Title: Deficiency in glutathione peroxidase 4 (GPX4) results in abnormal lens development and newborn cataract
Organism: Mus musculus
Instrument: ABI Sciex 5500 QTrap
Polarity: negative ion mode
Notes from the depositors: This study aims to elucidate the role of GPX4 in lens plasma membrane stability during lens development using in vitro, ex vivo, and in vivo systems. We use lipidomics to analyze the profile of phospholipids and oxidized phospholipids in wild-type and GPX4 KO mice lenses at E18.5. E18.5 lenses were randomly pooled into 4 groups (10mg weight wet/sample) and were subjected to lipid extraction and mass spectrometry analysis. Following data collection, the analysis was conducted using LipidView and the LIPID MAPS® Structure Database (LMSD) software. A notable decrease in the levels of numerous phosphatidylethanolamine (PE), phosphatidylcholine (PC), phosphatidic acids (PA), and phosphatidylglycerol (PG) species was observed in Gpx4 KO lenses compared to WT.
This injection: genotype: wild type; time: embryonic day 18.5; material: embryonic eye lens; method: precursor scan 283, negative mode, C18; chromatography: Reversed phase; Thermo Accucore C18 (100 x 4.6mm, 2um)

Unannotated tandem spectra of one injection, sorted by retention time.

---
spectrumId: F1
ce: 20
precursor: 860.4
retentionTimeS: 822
mass_to_charge: [283.2, 308.3, 309.3, 310.3, 335.3, 336.3, 337.3, 419.2, 437.2, 701.3, 798.5, 799.5, 800.5, 801.0]
RelativeIntensity: [6, 9, 28, 20, 7, 10, 7, 17, 17, 8, 10, 8, 100, 10]

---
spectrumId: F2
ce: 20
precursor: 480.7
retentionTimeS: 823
mass_to_charge: [311.0, 317.0, 337.0, 357.0, 360.9, 374.9, 377.0, 381.0, 400.9, 417.0, 421.0, 440.9, 460.9, 480.9]
RelativeIntensity: [9, 33, 25, 34, 10, 12, 26, 15, 22, 10, 25, 30, 26, 100]

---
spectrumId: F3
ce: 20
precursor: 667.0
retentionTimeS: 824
mass_to_charge: [408.9, 414.9, 438.9, 462.9, 500.9, 506.9, 522.9, 541.0, 546.9, 566.9, 586.9, 606.9, 646.9, 666.9]
RelativeIntensity: [20, 24, 24, 26, 23, 44, 21, 26, 26, 31, 39, 33, 50, 100]

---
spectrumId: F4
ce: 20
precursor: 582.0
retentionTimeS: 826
mass_to_charge: [314.0, 332.0, 393.9, 397.9, 417.9, 455.9, 457.9, 462.0, 501.9, 521.9, 541.9, 561.9, 582.0, 582.3]
RelativeIntensity: [22, 23, 22, 26, 29, 21, 22, 21, 30, 42, 62, 62, 100, 22]

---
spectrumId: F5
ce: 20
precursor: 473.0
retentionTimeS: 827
mass_to_charge: [297.2, 305.0, 307.0, 329.0, 349.0, 352.9, 368.9, 373.0, 385.0, 392.9, 412.9, 432.9, 452.9, 473.2]
RelativeIntensity: [2, 2, 1, 7, 3, 3, 2, 3, 2, 4, 3, 3, 4, 100]

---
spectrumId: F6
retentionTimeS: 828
mass_to_charge: [402.5, 422.1, 434.5, 508.8, 564.5, 716.7, 728.8, 745.5, 768.8, 773.4, 791.8, 807.2, 833.4]
RelativeIntensity: [6, 13, 36, 16, 13, 5, 13, 54, 13, 29, 16, 100, 90]

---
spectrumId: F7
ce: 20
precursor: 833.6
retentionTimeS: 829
mass_to_charge: [281.2, 282.3, 283.2, 284.3, 309.3, 310.3, 310.9, 490.3, 506.3, 508.3, 509.2, 509.7, 734.0, 773.4]
RelativeIntensity: [29, 26, 7, 4, 53, 43, 5, 7, 2, 24, 18, 5, 2, 100]

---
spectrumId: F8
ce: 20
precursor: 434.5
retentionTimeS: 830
mass_to_charge: [147.0, 290.9, 299.0, 310.9, 329.0, 334.9, 335.0, 355.0, 375.2, 394.9, 414.9, 434.1]
RelativeIntensity: [17, 25, 11, 33, 50, 39, 8, 100, 19, 31, 56, 22]

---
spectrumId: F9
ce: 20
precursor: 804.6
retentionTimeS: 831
mass_to_charge: [255.2, 255.7, 281.2, 450.8, 480.2, 480.6, 506.3, 532.0, 744.4, 745.4]
RelativeIntensity: [33, 4, 57, 2, 21, 1, 14, 4, 100, 3]

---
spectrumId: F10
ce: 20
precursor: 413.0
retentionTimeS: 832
mass_to_charge: [205.0, 227.0, 285.0, 306.9, 309.0, 312.9, 317.2, 327.0, 332.9, 345.0, 352.9, 372.9, 392.9, 412.9]
RelativeIntensity: [10, 10, 8, 5, 8, 12, 14, 8, 26, 21, 23, 84, 63, 100]

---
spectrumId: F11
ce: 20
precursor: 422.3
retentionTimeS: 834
mass_to_charge: [228.1, 278.0, 299.0, 302.0, 314.0, 318.0, 322.0, 338.0, 342.0, 362.0, 382.0, 401.9, 402.9, 422.0]
RelativeIntensity: [8, 8, 17, 18, 14, 10, 20, 11, 21, 36, 21, 28, 13, 100]

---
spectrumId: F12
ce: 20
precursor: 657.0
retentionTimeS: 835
mass_to_charge: [348.9, 400.9, 413.0, 432.9, 452.9, 472.9, 492.9, 512.9, 556.9, 577.0, 597.0, 616.9, 636.9, 656.9]
RelativeIntensity: [18, 19, 29, 34, 37, 23, 25, 25, 25, 35, 28, 36, 44, 100]

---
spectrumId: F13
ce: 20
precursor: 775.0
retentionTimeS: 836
mass_to_charge: [405.0, 486.9, 502.9, 504.9, 506.9, 550.9, 570.9, 589.0, 590.9, 630.9, 706.8, 715.4, 754.9, 774.8]
RelativeIntensity: [25, 29, 29, 41, 28, 37, 33, 41, 34, 25, 35, 100, 36, 81]

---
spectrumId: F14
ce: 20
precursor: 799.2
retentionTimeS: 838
mass_to_charge: [341.0, 343.0, 350.9, 474.9, 486.9, 515.0, 530.9, 551.0, 595.0, 634.9, 678.8, 778.8, 798.9, 799.5]
RelativeIntensity: [9, 8, 9, 11, 8, 9, 8, 9, 13, 10, 10, 13, 19, 100]

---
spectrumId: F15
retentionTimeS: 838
mass_to_charge: [406.4, 430.0, 746.4, 773.2, 791.3, 807.1, 833.1]
RelativeIntensity: [30, 21, 100, 60, 9, 58, 54]

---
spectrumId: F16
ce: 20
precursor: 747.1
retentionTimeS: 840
mass_to_charge: [255.2, 316.9, 325.0, 402.9, 477.0, 502.9, 509.2, 511.0, 542.9, 580.9, 606.9, 620.9, 626.9, 746.8]
RelativeIntensity: [51, 27, 35, 31, 35, 47, 27, 69, 45, 27, 35, 29, 42, 100]

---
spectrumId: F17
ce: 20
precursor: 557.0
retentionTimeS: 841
mass_to_charge: [333.0, 345.0, 353.0, 372.9, 392.9, 416.9, 432.9, 452.9, 456.9, 476.9, 496.9, 516.9, 536.9, 556.9]
RelativeIntensity: [21, 46, 35, 54, 45, 21, 29, 27, 50, 29, 21, 35, 25, 100]

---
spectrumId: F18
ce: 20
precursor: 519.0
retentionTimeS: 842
mass_to_charge: [314.9, 328.9, 334.9, 353.0, 355.0, 375.0, 394.9, 398.9, 418.9, 438.9, 458.9, 478.9, 498.9, 518.9]
RelativeIntensity: [27, 21, 58, 23, 47, 32, 18, 28, 26, 31, 26, 30, 32, 100]

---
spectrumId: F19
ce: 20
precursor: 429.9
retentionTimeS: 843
mass_to_charge: [246.0, 284.0, 302.0, 306.0, 318.0, 322.0, 324.1, 325.9, 330.0, 350.0, 370.0, 389.9, 409.9, 429.9]
RelativeIntensity: [11, 10, 11, 22, 8, 8, 7, 9, 19, 17, 30, 43, 29, 100]

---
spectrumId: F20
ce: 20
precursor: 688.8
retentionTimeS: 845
mass_to_charge: [416.9, 443.0, 465.0, 477.0, 484.9, 504.9, 528.9, 544.9, 568.9, 586.8, 608.9, 629.0, 649.0, 688.9]
RelativeIntensity: [36, 38, 40, 37, 32, 44, 49, 46, 43, 41, 50, 52, 56, 100]

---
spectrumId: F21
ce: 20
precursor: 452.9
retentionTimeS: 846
mass_to_charge: [305.0, 307.0, 309.0, 329.0, 333.0, 349.0, 353.0, 373.0, 387.2, 392.9, 407.2, 412.9, 432.9, 452.9]
RelativeIntensity: [21, 11, 11, 18, 10, 14, 23, 18, 9, 32, 81, 25, 29, 100]

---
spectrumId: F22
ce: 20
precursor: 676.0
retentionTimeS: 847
mass_to_charge: [411.9, 416.0, 452.0, 491.9, 511.9, 531.9, 555.9, 569.9, 575.9, 595.9, 615.8, 635.9, 655.9, 675.9]
RelativeIntensity: [22, 13, 19, 32, 17, 19, 37, 13, 22, 14, 15, 12, 23, 100]

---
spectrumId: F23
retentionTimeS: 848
mass_to_charge: [448.0, 476.0, 489.3, 745.8, 772.9, 807.5, 833.0]
RelativeIntensity: [11, 32, 8, 100, 32, 62, 62]

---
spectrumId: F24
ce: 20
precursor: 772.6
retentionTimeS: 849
mass_to_charge: [255.2, 281.2, 283.2, 309.3, 309.6, 449.9, 462.3, 489.0, 508.2, 534.3, 561.0, 588.8, 772.5, 772.8]
RelativeIntensity: [15, 99, 36, 100, 12, 17, 16, 18, 38, 10, 14, 11, 97, 22]

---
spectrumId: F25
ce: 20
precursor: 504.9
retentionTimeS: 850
mass_to_charge: [341.0, 358.9, 361.0, 365.0, 376.9, 381.0, 397.0, 400.9, 405.0, 424.9, 445.0, 465.0, 484.9, 504.9]
RelativeIntensity: [65, 24, 20, 15, 23, 33, 15, 21, 25, 29, 37, 37, 27, 100]

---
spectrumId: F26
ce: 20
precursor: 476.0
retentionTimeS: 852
mass_to_charge: [310.0, 322.0, 332.0, 348.0, 351.9, 355.9, 370.0, 371.9, 376.0, 395.9, 416.0, 435.9, 455.9, 475.9]
RelativeIntensity: [11, 8, 11, 8, 11, 10, 12, 9, 21, 13, 35, 34, 26, 100]

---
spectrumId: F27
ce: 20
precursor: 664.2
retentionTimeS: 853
mass_to_charge: [431.9, 437.9, 439.9, 459.9, 499.9, 523.8, 543.9, 563.9, 583.9, 603.9, 624.0, 643.9, 663.9, 664.5]
RelativeIntensity: [34, 30, 34, 29, 50, 29, 37, 51, 33, 51, 46, 64, 100, 37]

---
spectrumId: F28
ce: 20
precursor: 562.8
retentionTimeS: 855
mass_to_charge: [358.9, 376.9, 378.9, 398.9, 418.9, 423.0, 438.9, 442.9, 462.9, 482.9, 502.9, 522.9, 542.9, 562.9]
RelativeIntensity: [28, 19, 33, 33, 23, 17, 20, 23, 27, 23, 28, 42, 50, 100]

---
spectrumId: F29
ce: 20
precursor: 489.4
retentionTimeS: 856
mass_to_charge: [305.0, 314.9, 316.0, 317.0, 325.0, 345.0, 369.0, 377.0, 389.0, 409.0, 428.9, 468.9, 470.0, 489.2]
RelativeIntensity: [77, 33, 28, 34, 59, 46, 30, 35, 66, 100, 91, 59, 36, 46]

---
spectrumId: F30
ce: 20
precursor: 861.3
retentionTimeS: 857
mass_to_charge: [309.3, 310.4, 312.3, 337.3, 338.2, 339.1, 377.0, 391.0, 419.3, 520.9, 539.0, 701.0, 800.5, 801.5]
RelativeIntensity: [28, 25, 34, 31, 29, 19, 14, 19, 16, 15, 19, 28, 15, 100]

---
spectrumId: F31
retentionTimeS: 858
mass_to_charge: [418.0, 426.8, 505.0, 541.5, 617.1, 745.0, 768.4, 773.0, 798.6, 803.6, 807.3, 833.1]
RelativeIntensity: [6, 22, 31, 9, 10, 84, 15, 21, 9, 15, 19, 100]

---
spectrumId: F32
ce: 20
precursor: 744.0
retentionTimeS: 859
mass_to_charge: [255.2, 281.2, 282.3, 283.2, 374.9, 402.0, 421.9, 480.2, 489.0, 520.0, 558.1, 560.0, 743.9, 744.4]
RelativeIntensity: [16, 100, 7, 14, 6, 9, 8, 57, 6, 8, 6, 9, 11, 33]

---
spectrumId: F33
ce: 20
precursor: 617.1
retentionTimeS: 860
mass_to_charge: [321.0, 387.0, 393.0, 403.0, 405.0, 406.9, 432.9, 436.9, 452.9, 516.9, 556.9, 576.9, 596.9, 616.9]
RelativeIntensity: [41, 26, 32, 37, 27, 44, 38, 24, 26, 50, 42, 38, 46, 100]

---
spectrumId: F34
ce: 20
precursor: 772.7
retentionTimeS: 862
mass_to_charge: [281.2, 283.2, 309.3, 311.2, 354.9, 442.9, 508.2, 549.0, 569.0, 589.0, 664.9, 732.8, 772.4, 772.8]
RelativeIntensity: [51, 32, 58, 41, 10, 9, 13, 13, 11, 14, 10, 20, 100, 22]

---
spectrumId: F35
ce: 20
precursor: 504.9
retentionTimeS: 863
mass_to_charge: [305.2, 321.0, 341.0, 341.5, 346.9, 361.0, 375.0, 381.0, 400.9, 424.9, 444.9, 464.9, 485.0, 505.0]
RelativeIntensity: [22, 32, 89, 27, 23, 23, 34, 55, 28, 25, 49, 25, 72, 100]

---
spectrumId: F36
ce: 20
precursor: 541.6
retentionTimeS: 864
mass_to_charge: [325.0, 330.0, 338.0, 340.9, 367.9, 417.9, 420.9, 441.9, 473.2, 481.9, 495.3, 501.9, 522.0, 541.9]
RelativeIntensity: [27, 16, 27, 19, 22, 32, 19, 17, 29, 42, 30, 23, 27, 100]

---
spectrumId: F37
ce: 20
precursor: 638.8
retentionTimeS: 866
mass_to_charge: [395.0, 414.9, 426.9, 435.0, 454.9, 473.0, 474.9, 518.9, 538.8, 558.9, 578.9, 598.9, 618.9, 638.9]
RelativeIntensity: [23, 21, 20, 32, 25, 20, 31, 29, 36, 36, 40, 48, 45, 100]

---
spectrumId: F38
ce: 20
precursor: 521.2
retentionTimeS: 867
mass_to_charge: [337.0, 357.0, 359.0, 376.9, 401.0, 419.0, 420.9, 437.0, 440.9, 460.9, 480.9, 500.9, 520.9, 521.4]
RelativeIntensity: [19, 24, 16, 14, 20, 16, 19, 12, 25, 49, 26, 31, 100, 13]

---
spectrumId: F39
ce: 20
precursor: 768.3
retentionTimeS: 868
mass_to_charge: [255.2, 303.3, 304.3, 305.2, 306.3, 307.3, 307.5, 441.0, 494.9, 540.0, 623.9, 718.3, 748.0, 768.3]
RelativeIntensity: [29, 23, 19, 100, 21, 20, 23, 25, 19, 19, 19, 22, 34, 38]

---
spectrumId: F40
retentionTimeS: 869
mass_to_charge: [431.2, 497.0, 644.0, 745.2, 761.0, 773.3, 806.8, 833.2]
RelativeIntensity: [6, 45, 6, 100, 6, 13, 34, 69]

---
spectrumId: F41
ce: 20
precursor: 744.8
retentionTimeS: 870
mass_to_charge: [255.2, 281.2, 283.2, 332.9, 362.9, 410.9, 467.9, 480.2, 515.1, 540.9, 578.9, 684.9, 724.8, 744.9]
RelativeIntensity: [20, 100, 55, 9, 10, 12, 12, 12, 9, 9, 11, 13, 23, 22]

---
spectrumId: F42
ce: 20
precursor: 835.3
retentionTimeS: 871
mass_to_charge: [311.3, 312.2, 320.9, 408.9, 437.2, 441.0, 481.0, 530.9, 546.9, 550.9, 570.9, 584.8, 714.8, 775.4]
RelativeIntensity: [100, 55, 42, 25, 28, 39, 25, 90, 23, 28, 42, 25, 25, 69]

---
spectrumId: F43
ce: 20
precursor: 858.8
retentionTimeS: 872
mass_to_charge: [309.3, 335.3, 797.5, 798.4, 799.3]
RelativeIntensity: [8, 2, 5, 100, 4]

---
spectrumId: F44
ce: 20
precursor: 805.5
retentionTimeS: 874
mass_to_charge: [255.3, 256.3, 281.3, 281.8, 282.2, 283.1, 298.1, 397.0, 480.3, 481.2, 507.2, 509.2, 744.4, 745.4]
RelativeIntensity: [25, 5, 13, 2, 12, 3, 2, 2, 9, 11, 12, 2, 5, 100]

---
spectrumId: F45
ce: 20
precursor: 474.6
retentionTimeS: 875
mass_to_charge: [153.1, 311.0, 321.0, 331.0, 346.9, 367.1, 394.9, 406.9, 410.9, 414.9, 434.9, 455.0, 474.2, 474.9]
RelativeIntensity: [5, 11, 11, 7, 8, 6, 8, 9, 9, 24, 18, 25, 100, 69]

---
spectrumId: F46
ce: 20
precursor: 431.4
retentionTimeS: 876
mass_to_charge: [303.0, 305.0, 307.0, 311.0, 323.0, 325.0, 327.0, 331.0, 342.9, 351.0, 370.9, 390.9, 410.9, 411.9]
RelativeIntensity: [55, 31, 65, 42, 47, 23, 28, 75, 47, 65, 100, 80, 71, 25]

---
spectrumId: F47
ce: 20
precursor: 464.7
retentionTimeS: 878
mass_to_charge: [299.0, 301.0, 313.1, 317.0, 318.9, 321.0, 341.0, 359.0, 365.0, 384.9, 404.9, 424.9, 444.9, 464.9]
RelativeIntensity: [14, 34, 14, 31, 18, 23, 27, 24, 27, 31, 45, 41, 42, 100]

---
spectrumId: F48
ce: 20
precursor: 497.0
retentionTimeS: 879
mass_to_charge: [305.0, 313.0, 331.0, 333.0, 353.0, 373.0, 377.0, 393.0, 396.9, 416.9, 436.9, 456.9, 476.9, 496.9]
RelativeIntensity: [26, 17, 21, 44, 22, 27, 17, 17, 29, 32, 33, 32, 45, 100]

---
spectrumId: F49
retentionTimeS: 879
mass_to_charge: [406.8, 467.0, 519.3, 715.6, 745.5, 774.4, 807.9, 833.0, 857.6]
RelativeIntensity: [19, 23, 12, 63, 46, 65, 42, 100, 12]

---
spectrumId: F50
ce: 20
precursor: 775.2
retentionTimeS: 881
mass_to_charge: [462.9, 465.4, 490.9, 526.9, 530.9, 550.9, 579.0, 594.8, 610.9, 650.9, 694.8, 715.4, 734.9, 774.8]
RelativeIntensity: [17, 20, 22, 16, 25, 33, 24, 23, 18, 22, 23, 100, 19, 47]

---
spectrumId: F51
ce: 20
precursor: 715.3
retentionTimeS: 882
mass_to_charge: [315.1, 342.0, 359.1, 446.9, 464.9, 475.0, 510.9, 514.9, 528.9, 531.0, 550.9, 574.8, 614.9, 715.4]
RelativeIntensity: [26, 18, 42, 21, 26, 24, 54, 22, 21, 19, 35, 20, 29, 100]

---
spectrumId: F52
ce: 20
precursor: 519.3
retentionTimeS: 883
mass_to_charge: [113.0, 315.0, 335.0, 355.0, 374.9, 394.9, 398.9, 418.9, 438.9, 458.9, 478.9, 498.9, 518.9, 519.3]
RelativeIntensity: [19, 31, 36, 50, 28, 21, 26, 32, 31, 40, 40, 45, 100, 25]

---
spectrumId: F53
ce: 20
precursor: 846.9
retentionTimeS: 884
mass_to_charge: [480.9, 518.9, 562.9, 574.9, 582.9, 598.9, 622.9, 686.9, 786.4, 786.7, 797.5, 826.9, 846.8, 847.0]
RelativeIntensity: [42, 67, 46, 46, 49, 59, 53, 46, 68, 49, 100, 93, 97, 43]

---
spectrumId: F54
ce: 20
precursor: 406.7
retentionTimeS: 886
mass_to_charge: [299.0, 303.0, 307.0, 319.0, 322.9, 327.0, 339.0, 347.0, 361.1, 367.0, 379.0, 386.9, 387.2, 406.9]
RelativeIntensity: [9, 10, 12, 11, 8, 14, 7, 34, 7, 30, 6, 24, 5, 100]

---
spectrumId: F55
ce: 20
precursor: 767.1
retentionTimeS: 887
mass_to_charge: [303.2, 304.2, 331.0, 482.9, 491.0, 502.9, 562.9, 580.9, 582.9, 686.8, 726.9, 746.8, 766.9, 767.4]
RelativeIntensity: [60, 27, 34, 27, 30, 38, 41, 46, 34, 34, 29, 52, 100, 27]

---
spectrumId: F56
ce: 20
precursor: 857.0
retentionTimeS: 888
mass_to_charge: [407.1, 535.0, 632.8, 651.0, 728.8, 736.8, 796.5, 796.7, 797.5, 798.1, 798.2, 816.8]
RelativeIntensity: [2, 1, 2, 1, 2, 1, 9, 2, 100, 5, 2, 2]

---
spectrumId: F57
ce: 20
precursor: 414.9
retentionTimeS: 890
mass_to_charge: [231.0, 291.0, 303.1, 311.0, 315.0, 327.0, 329.0, 331.0, 334.9, 354.9, 367.1, 375.0, 394.9, 414.9]
RelativeIntensity: [11, 12, 8, 18, 10, 8, 23, 11, 32, 37, 8, 45, 27, 100]

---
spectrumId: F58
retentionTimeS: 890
mass_to_charge: [412.6, 467.5, 480.0, 493.0, 745.9, 759.6, 767.6, 775.5, 806.3, 833.1]
RelativeIntensity: [9, 6, 19, 19, 80, 16, 28, 3, 36, 100]

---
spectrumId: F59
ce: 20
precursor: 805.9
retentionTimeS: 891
mass_to_charge: [255.2, 255.6, 256.3, 281.2, 282.2, 283.2, 480.2, 482.3, 506.2, 507.2, 508.3, 745.4, 746.4, 805.8]
RelativeIntensity: [93, 17, 31, 44, 51, 37, 24, 11, 22, 16, 44, 90, 100, 10]

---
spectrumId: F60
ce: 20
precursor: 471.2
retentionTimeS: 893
mass_to_charge: [305.0, 307.1, 316.9, 323.0, 330.9, 346.9, 350.9, 367.0, 370.9, 391.0, 410.9, 430.9, 450.8, 470.9]
RelativeIntensity: [22, 31, 18, 19, 17, 22, 21, 15, 41, 44, 50, 15, 70, 100]
